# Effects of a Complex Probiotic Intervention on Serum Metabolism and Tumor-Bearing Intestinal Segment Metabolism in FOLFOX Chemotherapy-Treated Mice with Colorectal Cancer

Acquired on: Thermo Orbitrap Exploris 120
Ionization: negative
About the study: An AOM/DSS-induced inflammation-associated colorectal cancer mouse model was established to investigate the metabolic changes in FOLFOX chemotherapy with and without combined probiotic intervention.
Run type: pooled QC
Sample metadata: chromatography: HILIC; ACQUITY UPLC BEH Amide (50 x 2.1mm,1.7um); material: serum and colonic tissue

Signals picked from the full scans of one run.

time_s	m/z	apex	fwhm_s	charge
64	234.975	1.1e5	9	-
64	128.035	1.1e5	13	-
64	158.988	1.1e5	5	-
65	146.965	1.1e6	10	-
65	239.076	1.5e5	5	-
65	162.939	1.5e5	11	-
65	831.590	9.7e4	7	-
65	361.234	9.0e4	4	-
65	112.999	8.1e4	9	-
65	327.092	3.4e5	6	-
65	313.237	3.2e5	11	-
65	555.315	2.6e5	5	-
65	212.040	2.6e5	6	-
65	863.625	2.6e5	6	1
65	431.300	2.5e5	5	-
65	433.316	2.3e5	4	-
65	539.248	2.2e5	5	-
65	869.671	2.2e5	14	-
65	354.118	2.1e5	9	-
65	868.529	1.9e5	13	-
65	476.276	1.9e5	10	-
65	926.611	1.8e5	8	-
65	380.173	1.3e5	11	-
65	72.017	9.4e4	7	-
65	162.055	9.2e4	4	-
65	351.217	9.0e4	7	-
65	341.268	8.8e4	5	-
65	777.455	8.8e4	5	-
65	195.050	7.8e4	3	-
65	337.118	6.4e4	6	-
66	299.097	9.1e5	4	-
66	377.268	8.2e5	6	1
66	159.029	5.4e5	11	-
66	865.640	4.9e5	7	1
66	405.284	4.0e5	5	-
66	527.320	3.6e5	4	-
66	867.656	3.2e5	6	1
66	870.618	3.1e5	15	1
66	511.253	2.9e5	5	-
66	163.060	2.9e5	5	-
66	882.550	2.6e5	20	-
66	135.066	2.1e5	5	-
66	177.022	2.0e5	13	-
66	541.336	2.0e5	6	-
66	429.284	1.9e5	5	-
66	191.001	1.2e5	6	-
66	297.152	1.1e5	13	-
66	251.058	8.9e4	3	-
66	749.528	8.3e4	8	-
66	179.037	7.7e4	5	-
67	331.077	5.3e5	3	-
67	361.124	3.1e5	3	-
67	223.081	1.5e5	5	-
67	144.967	1.4e5	3	-
67	333.205	1.2e5	7	-
67	894.618	9.1e4	7	-
67	134.047	8.7e4	7	-
67	303.082	9.5e5	3	-
67	111.019	6.6e5	3	-
67	898.538	6.6e5	18	1
67	325.064	5.5e5	3	-
67	487.130	3.3e5	3	-
67	452.277	2.5e5	9	-
67	316.993	1.4e5	3	-
67	448.134	1.3e5	3	-
67	118.969	1.1e5	3	-
68	236.092	8.7e5	6	1
68	424.196	5.7e5	7	1
68	605.269	5.2e5	3	-
68	116.972	2.8e5	5	-
68	367.044	2.8e5	3	-
68	135.920	2.5e5	5	-
68	209.948	1.5e5	6	-
68	188.034	1.3e5	15	-
68	339.253	1.2e5	9	-
68	909.545	1.2e5	14	-
68	169.833	1.1e5	4	-
68	205.028	1.1e5	9	-
68	905.529	9.2e4	4	-
68	137.917	8.9e4	3	-
69	226.011	1.1e6	10	-
69	119.946	9.4e5	5	-
69	228.993	6.1e5	13	-
69	123.901	6.0e5	11	-
69	200.055	4.9e5	5	-
69	183.006	4.4e5	11	-
69	369.059	4.2e5	4	-
69	121.943	3.5e5	5	-
69	241.011	3.4e5	11	-
69	878.516	3.3e5	5	1
69	125.900	2.6e5	10	-
69	210.982	2.4e5	14	-
69	850.486	2.4e5	5	1
69	403.188	2.2e5	5	-
69	215.020	2.0e5	11	-
69	110.024	2.0e5	4	-
69	941.488	1.9e5	4	1
69	192.958	1.7e5	3	-
69	152.883	1.6e5	3	-
69	244.058	1.4e5	3	-
69	211.000	1.3e5	10	-
69	182.834	1.3e5	3	-
69	186.113	1.2e5	5	-
69	132.900	1.2e5	8	-
69	297.073	1.0e5	7	-
69	805.591	1.0e5	6	-
69	867.546	9.7e4	13	-
69	221.029	9.2e4	8	-
69	872.638	8.0e4	7	-
69	875.531	7.5e4	6	-
69	130.014	6.8e4	3	-
69	134.894	1.6e6	13	-
69	369.227	1.2e6	9	1
69	199.037	8.8e5	6	-
69	413.245	6.9e5	10	1
69	397.177	3.5e5	8	1
69	259.021	3.1e5	13	-
69	880.527	3.0e5	7	-
69	201.034	3.0e5	5	-
69	852.494	2.7e5	5	1
69	894.492	2.6e5	5	1
69	212.032	2.4e5	13	-
69	135.894	2.3e5	11	-
69	150.886	2.2e5	3	-
69	900.533	2.1e5	20	-
69	868.467	2.0e5	4	-
69	168.857	1.7e5	3	-
69	739.535	1.7e5	6	-
69	166.860	1.6e5	3	-
69	347.083	1.5e5	4	-
69	160.024	1.4e5	9	-
69	171.040	1.3e5	11	-
69	161.008	1.2e5	4	-
69	834.574	1.2e5	5	-
69	213.029	1.2e5	6	-
69	957.461	1.1e5	3	-
69	734.533	1.1e5	4	-
69	114.936	1.1e5	3	-
69	88.059	1.1e5	3	-
70	110.898	1.7e6	9	-
70	844.558	1.0e6	9	1
70	816.529	7.6e5	10	1
70	840.528	6.8e5	7	1
70	768.528	6.0e5	8	1
70	222.025	5.4e5	7	-
70	818.541	5.3e5	11	-
70	405.203	5.1e5	15	1
70	136.891	5.1e5	13	-
70	96.922	4.9e5	15	-
70	427.260	4.7e5	5	1
70	868.558	3.6e5	12	1
70	307.083	3.5e5	4	-
70	164.839	2.7e5	10	-
70	811.550	2.5e5	13	1
70	112.895	2.4e5	9	-
70	866.463	2.3e5	5	-
70	146.866	2.3e5	9	-
70	162.842	2.2e5	11	-
70	738.538	1.8e5	8	-
70	577.299	1.5e5	12	-
70	167.833	1.5e5	11	-
70	166.835	1.4e5	8	-
70	806.543	1.4e5	5	-
70	432.222	1.3e5	9	-
70	91.174	1.3e5	4	-
70	765.564	1.2e5	6	-
70	170.022	1.2e5	9	-
70	371.103	1.1e5	3	-
71	208.985	6.1e5	14	-
71	253.018	3.3e5	4	-
71	144.869	1.9e5	11	-
71	281.014	1.4e5	4	-
71	182.929	1.1e5	3	-
71	398.103	1.1e5	4	-
71	345.154	8.5e4	3	-
71	196.001	7.5e4	4	-
71	227.999	1.2e5	12	-
72	97.965	1.5e5	7	-
72	199.001	8.4e4	3	-
73	308.072	7.0e5	6	-
73	231.027	4.0e5	13	-
73	696.662	3.8e5	17	-
73	1056.005	1.6e5	31	-
73	924.344	1.4e5	8	-
73	848.012	1.2e5	7	-
74	245.077	7.3e5	5	-
74	979.344	4.9e5	31	1
74	872.675	3.1e5	25	-
74	229.011	2.1e5	21	-
74	517.322	1.6e5	15	-
74	765.336	1.5e5	31	-
74	208.934	1.5e5	7	-
74	873.667	1.2e5	10	-
74	919.500	1.1e5	5	-
75	836.006	7.4e5	31	-
75	193.978	5.5e5	31	-
75	695.330	4.4e5	31	-
75	693.999	4.4e5	29	-
75	693.333	3.8e5	12	-
75	499.655	3.5e5	9	-
75	498.989	3.0e5	14	-
75	516.657	2.6e5	9	-
75	802.002	2.5e5	30	-
75	497.658	2.4e5	30	-
75	871.342	2.3e5	23	-
75	677.663	2.2e5	14	-
75	517.988	1.9e5	30	-
75	355.983	1.9e5	18	-
75	640.330	1.8e5	23	-
75	800.005	1.8e5	21	-
75	925.010	1.7e5	25	-
75	551.326	1.7e5	30	-
75	587.327	1.7e5	7	-
75	328.483	1.7e5	16	-
75	354.984	1.5e5	30	-
75	301.981	1.5e5	20	-
75	331.478	1.5e5	10	-
75	624.660	1.4e5	7	-
75	248.979	1.4e5	17	-
75	657.998	1.4e5	14	-
75	409.985	1.4e5	18	-
75	198.953	1.3e5	6	-
75	846.017	1.3e5	6	-
75	623.329	1.3e5	3	-
75	229.040	9.1e4	9	-
75	952.016	8.9e4	6	-
75	142.972	9.9e5	31	-
75	140.975	9.7e5	32	-
75	195.975	8.0e5	32	-
75	837.337	7.0e5	31	1
75	836.673	6.5e5	27	1
75	840.000	5.6e5	31	1
75	785.000	5.6e5	30	-
75	694.665	5.1e5	31	-
75	148.028	5.0e5	6	-
75	695.996	4.8e5	31	-
75	87.972	4.4e5	32	-
75	873.339	3.6e5	12	1
75	498.323	3.4e5	7	-
75	144.969	3.0e5	31	-
75	1054.675	2.7e5	29	-
75	834.675	2.7e5	7	3
75	697.327	2.7e5	29	-
75	927.008	2.6e5	11	-
75	801.336	2.6e5	29	-
75	802.668	2.4e5	29	-
75	515.991	2.3e5	17	-
75	929.004	2.2e5	30	-
75	1052.343	2.2e5	31	-
75	329.481	2.2e5	15	-
75	551.992	2.2e5	9	-
75	462.988	2.1e5	12	-
75	150.025	2.0e5	5	-
75	1015.010	1.9e5	28	-
75	112.051	1.8e5	5	-
75	1055.340	1.8e5	29	-
75	678.328	1.6e5	20	-
75	464.985	1.6e5	11	-
75	496.992	1.6e5	10	-
75	819.668	1.5e5	17	-
75	819.005	1.5e5	4	-
75	1019.007	1.5e5	17	-
75	587.993	1.3e5	17	-
75	840.327	1.2e5	5	3
75	782.005	1.1e5	4	3
75	678.994	1.1e5	6	-
75	588.659	1.1e5	13	-
75	932.001	1.1e5	5	-
75	870.010	1.1e5	3	-
75	327.484	1.0e5	5	-
75	821.001	9.2e4	5	-
76	70.946	5.8e5	32	-
76	980.010	5.3e5	31	-
76	874.004	4.4e5	10	-
76	132.867	3.9e5	48	-
76	1033.013	3.5e5	30	-
76	945.340	2.3e5	30	-
76	200.032	2.0e5	16	-
76	1051.679	1.9e5	29	-
76	302.065	1.9e5	5	-
76	659.329	1.7e5	29	-
76	692.002	1.7e5	24	-
76	836.338	1.4e5	9	-
76	820.336	1.4e5	15	-
76	606.992	1.3e5	23	-
76	303.978	1.2e5	16	-
76	463.986	1.2e5	8	-
76	326.087	1.2e5	4	-
76	876.668	1.1e5	9	-
76	236.104	1.1e5	3	-
76	233.024	1.0e5	10	-
77	197.972	3.3e5	32	-
77	136.028	2.0e5	5	-
77	766.667	1.9e5	10	-
77	202.108	1.8e5	8	-
77	356.981	1.7e5	29	-
77	500.321	1.7e5	31	-
77	1017.008	1.7e5	29	-
77	157.027	1.7e5	4	-
77	330.480	1.7e5	19	-
77	982.337	1.6e5	6	-
77	915.514	1.5e5	10	-
77	767.997	1.4e5	23	-
77	106.922	1.3e5	19	-
77	838.746	1.2e5	11	-
77	136.862	1.2e5	20	-
77	1090.766	1.0e5	4	-
77	182.003	1.0e5	25	-
77	905.754	9.9e4	5	-
77	785.666	2.2e5	31	-
77	943.260	2.0e5	25	-
77	623.993	1.5e5	18	-
77	357.980	1.1e5	5	-
77	764.669	1.1e5	15	-
78	257.077	5.5e5	6	-
78	783.003	4.1e5	31	-
78	293.054	3.4e5	5	-
78	730.000	3.0e5	30	-
78	692.668	2.2e5	30	-
78	659.995	1.8e5	29	-
78	1050.347	1.6e5	15	-
78	553.323	1.6e5	31	-
78	1053.675	1.5e5	31	-
78	605.661	1.5e5	13	-
79	800.670	2.1e5	30	-
79	641.662	2.0e5	29	-
79	292.069	1.7e5	5	-
79	642.327	1.7e5	17	-
79	767.332	1.6e5	29	-
79	642.993	1.4e5	16	-
79	1017.673	1.1e5	9	-
79	295.051	1.1e5	3	-
79	552.657	1.8e5	29	-
79	766.001	1.7e5	26	-
79	660.660	1.5e5	16	-
79	1013.008	1.4e5	6	-
79	1063.765	1.3e5	6	-
79	949.001	1.0e5	11	-
79	607.658	1.0e5	7	-
80	943.343	2.4e5	26	-
80	730.999	2.2e5	31	-
80	803.333	2.0e5	30	-
80	658.663	1.6e5	27	-
80	639.664	1.3e5	13	-
80	500.986	1.2e5	4	-
80	323.089	1.1e5	3	-
80	848.581	8.4e4	5	-
81	783.669	2.6e5	31	-
81	189.066	1.4e5	3	-
81	1078.762	1.2e5	10	-
81	1018.338	9.2e4	8	-
81	1173.267	1.6e5	29	1
81	1185.018	1.3e5	8	-
81	1146.764	1.2e5	11	-
81	798.557	9.1e4	5	-
83	1049.349	3.9e5	31	-
83	948.249	1.1e5	6	-
83	1108.010	9.6e4	5	-
83	1049.682	9.6e4	14	-
83	229.047	1.0e6	10	-
83	231.045	3.7e5	10	-
83	781.671	1.3e5	23	-
83	589.324	8.5e4	3	-
84	836.505	3.9e5	29	-
84	1185.517	1.7e5	12	-
84	1076.016	1.6e5	25	-
84	1025.013	1.5e5	20	-
84	1053.510	1.4e5	15	-
84	1091.764	1.4e5	23	-
84	1024.016	1.2e5	10	-
84	182.949	1.1e5	13	-
85	786.498	1.3e5	12	-
85	838.253	1.2e5	26	-
85	1014.013	4.1e5	29	-
85	946.752	2.0e5	31	1
85	916.010	1.9e5	17	-
85	920.502	1.2e5	6	-
86	945.506	7.2e5	29	-
86	837.004	5.6e5	30	-
86	1051.013	3.6e5	31	-
86	1018.673	2.6e5	31	-
86	125.946	2.1e5	31	-
86	123.949	2.0e5	31	-
86	948.502	1.5e5	23	-
86	1173.765	1.5e5	15	-
86	941.012	1.3e5	20	2
86	1030.350	1.1e5	15	-
86	1025.510	1.1e5	10	-
86	230.051	8.9e4	5	-
87	944.009	9.6e5	31	-
87	943.010	5.9e5	29	-
87	1034.344	2.9e5	30	-
87	251.078	1.2e5	3	-
87	1078.263	9.8e4	5	-
87	836.751	9.5e4	8	-
87	918.007	3.1e5	27	1
87	904.757	2.2e5	17	-
87	783.503	2.1e5	31	-
87	1170.770	1.8e5	27	-
87	1158.018	1.8e5	21	-
